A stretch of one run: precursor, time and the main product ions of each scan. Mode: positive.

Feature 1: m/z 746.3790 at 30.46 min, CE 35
261.032 100 / 450.696 12 / 674.666 11 / 389.144 8 / 517.089 8 / 406.888 7 / 251.014 6 / 617.514 6 / 728.020 5 / 321.901 5 / 287.037 5 / 710.497 5 / 657.225 5 / 692.634 4 / 269.148 4 / 370.880 3 / 728.651 3 / 453.684 3 / 432.782 3 / 546.636 3 / 305.169 3 / 406.166 3

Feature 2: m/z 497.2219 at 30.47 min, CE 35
479.227 100 / 335.169 27 / 480.198 12 / 461.207 11 / 311.181 8 / 299.061 8 / 239.260 5 / 220.971 5 / 316.892 5 / 368.077 5 / 315.175 4 / 268.292 4 / 424.130 4 / 245.128 3 / 451.544 3 / 442.977 3 / 436.313 3 / 186.128 3 / 255.294 2 / 347.068 2 / 421.151 2 / 368.814 2

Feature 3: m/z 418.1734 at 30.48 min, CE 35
239.112 100 / 400.896 9 / 400.229 3 / 133.054 2

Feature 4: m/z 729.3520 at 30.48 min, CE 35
421.136 100 / 569.218 95 / 719.139 67 / 420.197 60 / 398.897 59 / 529.402 56 / 682.982 50 / 544.904 42 / 481.222 37 / 666.990 30 / 224.121 19 / 247.206 19 / 437.757 14 / 365.400 14

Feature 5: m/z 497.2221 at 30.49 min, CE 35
479.378 100 / 461.309 26 / 335.191 11 / 480.357 9 / 365.106 8 / 391.377 7 / 407.305 6 / 408.717 6 / 366.420 6 / 329.256 6 / 390.258 5 / 347.224 5 / 465.194 5 / 464.516 4 / 211.145 4 / 319.936 3 / 249.079 3 / 477.352 2 / 433.185 2 / 280.714 2 / 488.017 2 / 292.941 2

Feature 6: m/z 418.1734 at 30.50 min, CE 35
239.098 100 / 401.015 9 / 400.328 3 / 133.012 2

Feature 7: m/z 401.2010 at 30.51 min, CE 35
239.183 100 / 391.840 90 / 383.232 89 / 354.845 75 / 341.215 66 / 340.111 64 / 166.979 54 / 335.319 48 / 328.975 32 / 288.325 28 / 291.149 27 / 143.858 26 / 275.302 26 / 257.214 25 / 302.284 22 / 375.422 22 / 282.136 22 / 203.099 20 / 254.102 18 / 371.414 18 / 268.322 18 / 342.318 18

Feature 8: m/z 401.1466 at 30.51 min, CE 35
383.185 100 / 334.333 63 / 341.303 54 / 217.989 38 / 280.909 31 / 238.880 29 / 355.211 28 / 302.017 27 / 241.268 23 / 268.268 23 / 248.216 23 / 298.918 21 / 312.186 21 / 295.164 20 / 354.157 20 / 247.216 20 / 288.021 19 / 337.172 19 / 358.299 19 / 304.261 18 / 155.060 17 / 289.929 16

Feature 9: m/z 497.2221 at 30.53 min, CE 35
479.169 100 / 461.167 13 / 167.204 9 / 488.301 9 / 317.063 9 / 311.842 6 / 299.001 6 / 451.389 5 / 392.226 5 / 280.975 5 / 459.067 5 / 431.986 5 / 302.111 4 / 335.301 4 / 480.293 4 / 322.739 4 / 431.222 3 / 249.087 3 / 486.060 3 / 469.245 3 / 365.263 3 / 421.948 3

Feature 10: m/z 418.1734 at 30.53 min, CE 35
239.061 100 / 400.782 11 / 133.083 2

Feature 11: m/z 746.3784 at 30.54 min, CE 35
260.951 100 / 370.923 15 / 379.004 13 / 406.804 12 / 322.066 11 / 450.999 10 / 287.066 9 / 389.109 7 / 415.065 7 / 728.291 6 / 414.389 5 / 710.914 5 / 710.281 5 / 674.783 4 / 269.053 4 / 563.065 4 / 502.536 4 / 433.078 3 / 657.299 3 / 424.112 3 / 581.261 3 / 525.851 3

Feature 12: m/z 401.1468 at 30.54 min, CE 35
383.297 100 / 339.670 67 / 382.259 62 / 337.140 47 / 340.712 46 / 239.170 41 / 329.779 34 / 354.670 33 / 135.113 28 / 365.317 26 / 281.102 25 / 218.978 22 / 142.973 21 / 370.863 19 / 379.060 18 / 356.780 18 / 373.943 14 / 171.154 14 / 119.848 12 / 372.988 11 / 301.171 10 / 364.412 10

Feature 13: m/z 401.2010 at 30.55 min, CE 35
355.094 100 / 239.110 85 / 340.217 64 / 382.979 52 / 219.104 44 / 377.834 39 / 251.070 37 / 299.195 37 / 372.449 37 / 268.835 32 / 312.044 28 / 300.178 27 / 354.210 27 / 284.882 27 / 344.383 25 / 288.050 20 / 221.013 18 / 298.334 18 / 373.328 18 / 317.215 17

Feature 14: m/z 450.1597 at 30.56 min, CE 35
294.831 100 / 301.093 83 / 432.246 73 / 258.812 57 / 139.111 55 / 269.985 39 / 404.187 39 / 441.308 35 / 240.121 34 / 319.192 28 / 393.178 26 / 317.800 26 / 241.188 25 / 327.179 21 / 423.360 17 / 270.949 17 / 431.418 16 / 429.034 16 / 312.016 15 / 181.121 14 / 433.152 14 / 306.130 12

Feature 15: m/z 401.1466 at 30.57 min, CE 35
388.764 100 / 383.327 100 / 221.025 68 / 354.287 67 / 373.217 63 / 172.989 52 / 384.752 50 / 292.169 48 / 205.066 43 / 382.721 36 / 289.250 27 / 341.355 24 / 286.887 23 / 313.866 23 / 329.210 23 / 378.781 23 / 231.176 22 / 134.028 22 / 358.845 17 / 373.964 14 / 292.827 12 / 229.110 10

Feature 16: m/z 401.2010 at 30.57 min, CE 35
288.165 100 / 383.065 79 / 302.356 63 / 337.183 49 / 304.819 49 / 355.194 46 / 334.787 44 / 335.722 41 / 218.955 38 / 379.817 36 / 373.009 28 / 286.300 28 / 278.153 27 / 365.198 25 / 263.124 25 / 191.102 24 / 315.355 24 / 214.887 24 / 339.132 24 / 276.867 21 / 238.209 21 / 359.276 19

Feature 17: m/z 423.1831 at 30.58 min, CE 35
261.068 100 / 262.196 3 / 303.155 2

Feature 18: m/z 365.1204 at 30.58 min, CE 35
347.068 100 / 203.021 58 / 283.993 35 / 185.021 32 / 333.008 27 / 273.194 22 / 146.988 18 / 199.126 18 / 363.215 18 / 346.277 12 / 337.175 9 / 322.122 8 / 323.284 8

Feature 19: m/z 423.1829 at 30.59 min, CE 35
261.082 100 / 262.143 3 / 303.186 1

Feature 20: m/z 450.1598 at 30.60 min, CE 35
295.054 100 / 300.876 97 / 432.399 92 / 312.058 61 / 404.232 42 / 318.156 36 / 270.788 32 / 287.992 29 / 139.044 26 / 294.358 24 / 270.123 21 / 441.796 20 / 150.076 20 / 240.082 18 / 241.163 17 / 180.217 16 / 321.193 14 / 344.352 14 / 253.078 12 / 406.265 12 / 319.043 12 / 252.277 11

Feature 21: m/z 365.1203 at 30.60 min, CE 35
203.072 100 / 347.083 47 / 216.892 31 / 225.232 20 / 273.321 19 / 288.938 18 / 335.245 17 / 308.335 16 / 214.936 15 / 233.006 11 / 200.105 11 / 183.123 10 / 243.103 8 / 319.980 7 / 291.289 6

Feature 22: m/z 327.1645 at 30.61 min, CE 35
250.977 100 / 309.132 58 / 233.024 46 / 281.170 39 / 175.073 25 / 267.245 23 / 133.047 19 / 215.012 16 / 229.092 14 / 270.264 13 / 164.971 13 / 271.213 12 / 228.139 12 / 298.135 10 / 291.052 9 / 269.317 8 / 321.016 7 / 286.154 7 / 299.315 6 / 199.180 6 / 234.186 6 / 291.832 6

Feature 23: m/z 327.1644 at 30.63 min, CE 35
281.166 100 / 309.084 75 / 250.893 71 / 214.987 44 / 233.090 31 / 270.315 30 / 271.167 26 / 133.068 26 / 175.005 23 / 269.148 21 / 283.133 18 / 153.073 18 / 285.228 17 / 318.699 14 / 229.236 14 / 310.111 13 / 220.860 13 / 190.208 12 / 263.046 11 / 295.134 11 / 165.033 11 / 230.995 10

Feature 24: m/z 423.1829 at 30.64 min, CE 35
261.131 100 / 262.233 3 / 303.181 1

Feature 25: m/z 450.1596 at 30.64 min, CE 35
300.970 100 / 295.020 56 / 258.793 53 / 270.330 52 / 432.352 50 / 312.162 46 / 317.798 41 / 149.891 35 / 241.227 34 / 327.282 30 / 240.181 25 / 288.167 24 / 271.149 20 / 303.071 17 / 319.270 16 / 242.113 15 / 239.045 15 / 404.224 10 / 216.967 6 / 401.839 6 / 146.949 6 / 372.031 5

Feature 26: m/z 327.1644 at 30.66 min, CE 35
309.203 100 / 251.045 73 / 281.103 58 / 214.912 39 / 299.069 39 / 270.299 34 / 133.129 27 / 271.214 25 / 269.044 22 / 298.224 21 / 232.944 21 / 220.787 16 / 310.147 15 / 227.950 15 / 318.718 14 / 255.216 13 / 174.951 11 / 228.892 10 / 291.898 9 / 110.029 9 / 268.112 8 / 284.978 8

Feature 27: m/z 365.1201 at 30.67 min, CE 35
203.185 100 / 184.947 42 / 305.116 35 / 315.214 23 / 236.933 23 / 334.904 21 / 293.078 19 / 274.914 18 / 159.175 17 / 282.831 15 / 337.140 15 / 323.144 15 / 319.312 12 / 233.936 11 / 272.772 10 / 157.119 10 / 259.215 10 / 202.190 9 / 347.220 9 / 307.182 8 / 321.246 8 / 350.412 6

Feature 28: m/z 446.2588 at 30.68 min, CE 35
240.051 100 / 239.062 80 / 133.018 4 / 318.119 4 / 402.090 1 / 134.023 1 / 177.130 1 / 372.160 1 / 429.353 1

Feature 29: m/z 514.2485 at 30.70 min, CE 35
496.140 100 / 338.955 96 / 351.892 23 / 505.596 21 / 477.936 19 / 381.357 17 / 249.300 16 / 267.188 15 / 429.352 15 / 410.466 15 / 470.357 14 / 392.195 10 / 396.084 10 / 428.722 9 / 321.148 9 / 415.655 8 / 497.120 8 / 498.572 8 / 256.126 7 / 299.162 7 / 479.348 7 / 460.280 6

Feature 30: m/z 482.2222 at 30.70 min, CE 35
464.144 100 / 465.202 98 / 320.180 46 / 332.659 27 / 233.851 25 / 446.127 24 / 473.266 18 / 410.374 17 / 396.324 16 / 139.070 14 / 392.288 12 / 400.285 12 / 349.200 12 / 438.207 11 / 428.284 10 / 359.369 10 / 416.349 8 / 384.024 8 / 153.102 7 / 309.913 6 / 435.473 6 / 267.015 4

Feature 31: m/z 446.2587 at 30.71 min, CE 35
240.038 100 / 239.124 94 / 133.039 5 / 134.043 2 / 177.166 1 / 401.828 1 / 318.238 1 / 178.078 1 / 372.274 1

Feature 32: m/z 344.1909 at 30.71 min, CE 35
166.105 100 / 165.075 75 / 326.850 67 / 327.841 33 / 309.232 14 / 299.306 8 / 277.070 6 / 203.016 5 / 330.326 5 / 338.738 5 / 254.247 4 / 233.064 4 / 182.934 4 / 304.146 4 / 239.077 4 / 169.143 4 / 296.337 3 / 282.794 3 / 255.308 3 / 256.048 3 / 317.337 3 / 222.936 3

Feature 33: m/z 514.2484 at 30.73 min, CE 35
496.087 100 / 338.864 95 / 249.225 43 / 320.897 39 / 478.191 30 / 265.906 28 / 352.164 23 / 429.013 22 / 267.215 21 / 411.278 20 / 424.897 16 / 497.099 15 / 460.355 15 / 494.397 13 / 381.012 13 / 479.216 13 / 258.789 12 / 299.086 11 / 421.135 11 / 220.262 11 / 381.870 9 / 424.131 9

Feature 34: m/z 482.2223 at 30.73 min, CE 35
465.310 100 / 464.204 72 / 320.081 16 / 350.270 16 / 234.121 16 / 446.112 15 / 349.384 12 / 438.233 11 / 459.071 10 / 359.039 8 / 335.173 7 / 462.662 7 / 217.155 6 / 396.192 6 / 410.681 6 / 232.869 5 / 454.130 5 / 380.311 5 / 351.780 5 / 420.335 5 / 385.336 4 / 313.964 4

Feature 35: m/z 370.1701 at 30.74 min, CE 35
351.843 100 / 352.744 49 / 190.210 23 / 208.142 22 / 257.093 21 / 156.986 20 / 335.161 20 / 189.144 19 / 207.240 19 / 361.244 19 / 267.885 17 / 235.021 12 / 252.824 12 / 221.243 11 / 328.208 11 / 350.318 8 / 206.103 8 / 295.837 7 / 145.934 7 / 228.946 6 / 294.131 6 / 299.131 6

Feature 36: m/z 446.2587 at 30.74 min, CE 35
240.184 100 / 239.124 94 / 133.095 4 / 318.178 3 / 134.128 2 / 177.020 2 / 178.107 1

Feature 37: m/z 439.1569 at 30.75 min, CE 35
278.254 100 / 317.162 54 / 422.091 42 / 277.111 27 / 392.024 26 / 418.273 22 / 401.060 20 / 423.404 19 / 395.157 19 / 343.139 18 / 190.992 17 / 393.994 12 / 396.003 10 / 383.155 10 / 364.956 9 / 261.234 8 / 301.333 8 / 431.682 7 / 141.038 6 / 375.227 6 / 230.882 6 / 352.897 6

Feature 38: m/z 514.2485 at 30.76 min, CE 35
495.949 100 / 339.035 49 / 478.933 46 / 429.205 43 / 266.160 34 / 496.671 30 / 248.163 23 / 267.293 20 / 411.160 19 / 342.900 13 / 282.260 12 / 284.099 12 / 349.376 12 / 321.102 12 / 499.892 12 / 249.022 8 / 303.126 8 / 497.475 7 / 334.093 7 / 470.552 7 / 184.176 7 / 425.286 6

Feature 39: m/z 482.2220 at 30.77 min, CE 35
465.310 100 / 464.120 60 / 320.049 45 / 350.201 35 / 234.160 21 / 349.240 12 / 438.377 11 / 332.382 11 / 437.205 9 / 471.209 9 / 170.930 9 / 428.465 8 / 393.062 8 / 407.009 8 / 435.443 7 / 472.573 7 / 446.353 6 / 359.063 5 / 329.822 5 / 304.011 4 / 187.050 4 / 422.115 4

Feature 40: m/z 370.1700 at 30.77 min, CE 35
351.993 100 / 190.171 60 / 352.882 42 / 189.096 25 / 268.042 16 / 208.094 12 / 310.296 10 / 221.040 9 / 299.080 8 / 145.083 7 / 150.148 7 / 128.155 7 / 360.827 6 / 211.175 6 / 324.256 5 / 340.091 5 / 293.881 5 / 166.099 5 / 191.011 5 / 203.866 4 / 329.287 4 / 295.127 3

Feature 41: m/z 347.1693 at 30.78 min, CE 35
337.758 100 / 185.061 52 / 139.081 36 / 116.036 32 / 328.889 18 / 167.056 17 / 315.022 15 / 285.285 11 / 157.008 8 / 315.738 6 / 120.981 4 / 124.946 3 / 289.120 3 / 116.868 2 / 301.175 2 / 311.272 2 / 165.939 2 / 165.177 2 / 110.895 2 / 277.721 2 / 280.312 1 / 318.908 1

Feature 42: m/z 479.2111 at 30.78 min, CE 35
425.952 100 / 461.285 80 / 264.081 29 / 390.157 29 / 347.202 24 / 408.155 20 / 317.041 15 / 174.973 13 / 328.187 10 / 356.348 9 / 263.095 6 / 443.162 6 / 299.118 6 / 303.050 6 / 154.029 6 / 280.927 5 / 435.116 5 / 236.760 5 / 270.112 5 / 433.316 4 / 286.270 4 / 358.201 4

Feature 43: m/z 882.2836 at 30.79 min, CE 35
738.889 100 / 794.587 62 / 663.940 53 / 863.961 48 / 587.093 30 / 319.913 21 / 455.937 21

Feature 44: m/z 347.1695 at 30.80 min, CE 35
337.743 100 / 185.020 68 / 139.026 58 / 116.044 39 / 166.982 30 / 315.199 21 / 329.134 20 / 157.091 19 / 285.078 9 / 287.250 8 / 328.216 7 / 285.715 6 / 124.900 4 / 311.033 4 / 289.214 4 / 165.145 3 / 149.039 3 / 120.923 3 / 323.715 3 / 116.842 2 / 201.113 2 / 320.123 2

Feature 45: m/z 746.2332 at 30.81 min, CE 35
261.077 100 / 450.798 10 / 370.934 10 / 406.769 7 / 286.947 6 / 311.123 6 / 416.926 6 / 322.036 5 / 396.986 5 / 728.261 5 / 388.943 5 / 415.097 5 / 442.167 4 / 305.095 4 / 434.675 3 / 674.615 3 / 710.207 3 / 251.075 3 / 406.046 2 / 528.766 2 / 378.939 2 / 562.795 2

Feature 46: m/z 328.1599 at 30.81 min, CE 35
310.829 100 / 310.003 54 / 148.864 36 / 309.307 16 / 269.091 16 / 229.285 7 / 283.226 6 / 271.254 6 / 102.929 6 / 292.321 6 / 166.074 5 / 319.252 5 / 300.183 5 / 293.184 3 / 284.339 3 / 295.205 3 / 266.204 3 / 133.002 2 / 278.125 2 / 267.262 2 / 270.187 2 / 121.111 2

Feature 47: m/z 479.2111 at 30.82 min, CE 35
426.172 100 / 461.297 65 / 425.485 35 / 264.124 35 / 262.981 25 / 408.068 25 / 389.954 22 / 281.080 15 / 356.289 15 / 175.151 14 / 239.032 11 / 317.008 11 / 414.820 10 / 310.120 10 / 467.203 10 / 311.107 9 / 460.560 7 / 347.073 7 / 299.245 6 / 374.327 6 / 353.998 6 / 214.074 5

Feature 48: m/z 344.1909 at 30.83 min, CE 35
165.000 100 / 326.756 30 / 325.994 5 / 102.921 3 / 325.234 2 / 132.991 1

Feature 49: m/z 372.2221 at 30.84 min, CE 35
165.086 100 / 133.073 3

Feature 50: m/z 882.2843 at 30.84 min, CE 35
577.351 100 / 450.313 86 / 421.733 76 / 823.039 46 / 611.979 41 / 487.765 36

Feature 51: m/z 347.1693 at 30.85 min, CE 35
337.764 100 / 185.062 98 / 139.069 89 / 167.048 42 / 116.074 32 / 328.910 29 / 157.056 26 / 314.998 11 / 285.012 8 / 287.111 7 / 148.948 7 / 125.054 7 / 121.039 7 / 289.194 4 / 315.798 4 / 301.163 3 / 111.054 3 / 165.010 3 / 338.814 2 / 116.876 2 / 329.707 2 / 316.996 2

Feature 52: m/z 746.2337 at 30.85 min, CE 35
260.995 100 / 311.040 11 / 450.907 10 / 370.778 8 / 406.868 8 / 389.047 7 / 286.979 6 / 562.742 6 / 674.573 5 / 416.982 5 / 414.985 5 / 397.008 4 / 546.289 4 / 302.945 4 / 580.400 4 / 710.256 3 / 379.150 3 / 304.720 3 / 544.702 2 / 269.051 2 / 594.862 2 / 656.850 2

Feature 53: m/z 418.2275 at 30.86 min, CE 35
239.040 100 / 400.763 11 / 133.077 2

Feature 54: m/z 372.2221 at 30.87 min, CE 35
165.025 100 / 133.010 2 / 326.865 1

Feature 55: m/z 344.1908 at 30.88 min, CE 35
165.056 100 / 326.777 33 / 103.036 4 / 132.991 1 / 298.078 1

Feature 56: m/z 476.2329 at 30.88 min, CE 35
164.962 100 / 326.909 20 / 326.070 7 / 347.186 4 / 308.043 4 / 458.203 4 / 346.115 1 / 343.698 1 / 311.206 1

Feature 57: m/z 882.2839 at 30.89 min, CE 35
720.751 100 / 864.240 100 / 750.116 99

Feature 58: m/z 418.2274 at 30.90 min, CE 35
239.076 100 / 400.720 13 / 133.070 1

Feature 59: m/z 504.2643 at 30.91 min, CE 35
164.976 100 / 486.195 11 / 326.741 6 / 170.121 6 / 468.185 4 / 456.247 2 / 339.340 2 / 450.191 1 / 372.214 1 / 321.279 1 / 407.307 1 / 357.005 1 / 310.231 1 / 342.224 1

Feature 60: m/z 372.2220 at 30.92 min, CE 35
165.061 100 / 353.993 5 / 133.025 5 / 326.967 2 / 326.223 1

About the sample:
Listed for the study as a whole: Petroselinum crispum, blank sample
Instrument: LTQ-FT (Thermo Fisher Scientific)
Sample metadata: tissue: shoot; treatment: greenhouse grown, 34S labeled; cultivar: Paramount
Dataset: LC-MS analysis of parsley
